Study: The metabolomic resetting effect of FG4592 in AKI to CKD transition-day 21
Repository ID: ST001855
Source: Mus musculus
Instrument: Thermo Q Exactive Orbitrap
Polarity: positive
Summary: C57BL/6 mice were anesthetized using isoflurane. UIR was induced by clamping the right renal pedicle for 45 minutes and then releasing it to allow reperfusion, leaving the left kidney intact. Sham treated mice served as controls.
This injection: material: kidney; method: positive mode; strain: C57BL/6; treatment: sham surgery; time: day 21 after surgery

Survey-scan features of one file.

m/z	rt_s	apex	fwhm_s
407.2	398	9.6e5	5
153.0	398	5.4e5	59
247.1	398	4.8e5	8
187.1	398	3.5e5	13
112.0	398	3.3e5	24
206.1	398	3.3e5	16
146.1	398	3.2e5	8
237.2	398	3.1e5	9
179.1	398	2.8e5	22
156.1	398	2.1e5	24
107.1	400	5.0e5	12
157.0	400	2.7e5	55
125.1	400	2.4e5	10
585.4	400	2.4e5	6
206.0	401	2.9e6	6
374.0	401	1.4e6	6
199.2	401	1.2e6	10
223.1	401	5.6e5	32
281.2	401	4.4e5	11
409.2	403	2.5e6	4
209.1	403	2.2e6	6
254.2	403	1.9e6	6
170.1	403	1.8e6	6
337.1	403	1.6e6	4
231.1	403	1.5e6	7
123.1	403	1.4e6	16
227.1	403	8.2e5	4
143.1	403	7.7e5	10
142.1	403	5.6e5	6
154.0	403	5.1e5	19
99.5	403	3.2e5	62
133.1	403	2.7e5	12
195.1	403	2.6e5	8
115.1	403	2.3e5	16
257.2	404	3.4e6	4
144.1	404	3.2e6	5
160.1	404	1.6e6	5
170.1	404	1.5e6	5
786.2	404	1.1e6	10
224.1	404	9.9e5	10
183.0	404	9.4e5	7
257.5	404	8.1e5	5
439.1	404	7.2e5	5
143.1	404	6.4e5	5
114.1	404	5.6e5	33
217.2	404	4.9e5	32
117.1	404	4.2e5	7
110.5	404	3.2e5	10
221.2	404	2.7e5	13
183.1	404	2.1e5	16
157.0	406	3.4e6	5
241.1	406	2.7e6	4
119.1	406	2.4e6	4
385.3	406	2.2e6	5
141.0	406	1.6e6	7
478.2	406	1.5e6	4
768.5	406	8.6e5	5
137.0	406	7.8e5	5
84.1	406	7.2e5	7
154.1	406	6.2e5	5
151.1	406	5.3e5	5
243.1	406	5.2e5	5
88.1	406	4.3e5	80
195.1	406	3.7e5	7
217.2	406	3.5e5	13
165.0	406	3.4e5	5
137.1	406	2.5e5	16
129.1	407	7.9e5	7
117.1	407	5.9e5	4
221.1	407	4.9e5	36
90.5	407	4.5e5	70
204.0	407	3.8e5	4
289.2	407	3.5e5	10
196.1	407	3.1e5	10
169.1	407	3.1e5	24
191.1	407	2.4e5	30
137.0	408	3.0e6	15
171.1	408	2.0e6	7
102.1	408	1.8e6	9
116.1	408	1.2e6	7
348.1	408	1.0e6	15
439.1	408	9.0e5	6
114.0	408	8.6e5	357
151.1	408	5.5e5	15
129.1	408	3.8e5	82
141.0	408	3.2e5	9
185.1	408	2.9e5	32
222.1	408	2.5e5	32
117.1	408	2.3e5	16
171.1	410	2.2e6	9
143.0	410	7.2e5	355
223.1	410	5.2e5	10
99.5	412	2.2e5	83
293.2	413	2.7e6	8
137.0	413	2.6e6	6
114.1	413	1.6e6	16
585.4	413	1.6e6	5
128.1	413	1.2e6	16
156.0	413	8.1e5	11
409.7	413	5.5e5	6
197.1	413	4.4e5	6
187.1	413	3.4e5	8
264.2	415	1.1e6	6
300.2	415	7.5e5	6
283.2	415	5.6e5	6
527.4	415	4.1e5	5
316.2	416	3.7e6	5
83.1	416	3.3e6	30
171.1	416	2.3e6	8
194.1	416	8.7e5	8
146.1	416	6.3e5	21
110.5	416	2.5e5	17
113.0	418	1.1e6	6
167.0	418	4.0e5	38
224.1	418	3.6e5	6
145.0	419	1.0e6	316
225.1	419	6.0e5	6
128.1	419	3.6e5	8
169.1	419	2.8e5	15
574.3	419	2.3e5	6
141.1	419	2.3e5	14
158.1	421	2.5e6	5
158.1	421	1.9e6	6
200.0	421	1.6e6	29
114.1	421	1.5e6	8
111.1	421	9.8e5	25
144.1	421	8.8e5	21
325.2	421	5.3e5	17
107.1	421	5.3e5	9
223.1	421	5.0e5	14
154.0	421	3.0e5	35
221.2	421	2.5e5	15
286.1	421	2.3e5	12
125.1	421	2.3e5	18
382.2	421	2.2e5	8
136.0	421	2.2e5	8
156.1	421	2.1e5	8
171.1	422	2.3e6	6
116.1	422	1.3e6	17
301.1	422	1.1e6	124
129.1	422	7.4e5	25
167.0	422	4.5e5	18
146.1	422	4.1e5	49
503.9	422	3.4e5	6
162.1	422	3.3e5	24
112.0	422	3.2e5	52
144.1	424	1.1e6	18
290.2	424	9.7e5	6
290.5	424	4.9e5	6
434.8	424	3.9e5	6
187.1	424	3.5e5	11
113.0	425	1.3e6	17
263.7	425	1.1e6	9
244.2	425	8.4e5	8
263.9	425	8.4e5	8
158.1	425	7.5e5	11
526.4	425	5.8e5	9
325.2	425	4.6e5	58
351.2	425	3.8e5	9
526.9	425	3.4e5	9
222.1	425	3.4e5	12
344.2	425	3.4e5	12
155.2	425	3.3e5	9
351.6	425	2.3e5	11
153.0	427	5.6e5	344
151.1	427	4.8e5	20
138.1	427	4.2e5	17
119.1	427	3.6e5	32
139.0	427	2.9e5	29
114.1	428	3.2e6	9
172.1	428	6.2e5	5
181.1	428	5.3e5	8
237.2	428	3.3e5	14
167.0	428	2.7e5	101
200.2	428	2.1e5	24
295.1	430	3.9e6	5
457.1	430	1.5e6	6
120.1	430	6.4e5	35
154.1	430	4.7e5	8
251.1	430	4.7e5	8
294.1	430	4.4e5	9
171.1	431	2.2e6	9
180.1	431	6.2e5	6
205.1	433	2.2e6	6
143.0	433	5.5e5	195
197.1	433	3.4e5	6
133.1	433	2.7e5	11
185.1	433	2.2e5	29
160.1	434	3.0e6	5
102.1	434	1.8e6	11
144.1	434	1.1e6	6
144.1	434	6.8e5	6
107.1	434	5.4e5	11
155.2	434	3.4e5	11
187.1	434	3.4e5	12
90.5	434	3.2e5	11
117.1	434	2.4e5	18
156.1	434	2.2e5	17
137.0	436	2.9e6	6
171.1	436	2.3e6	11
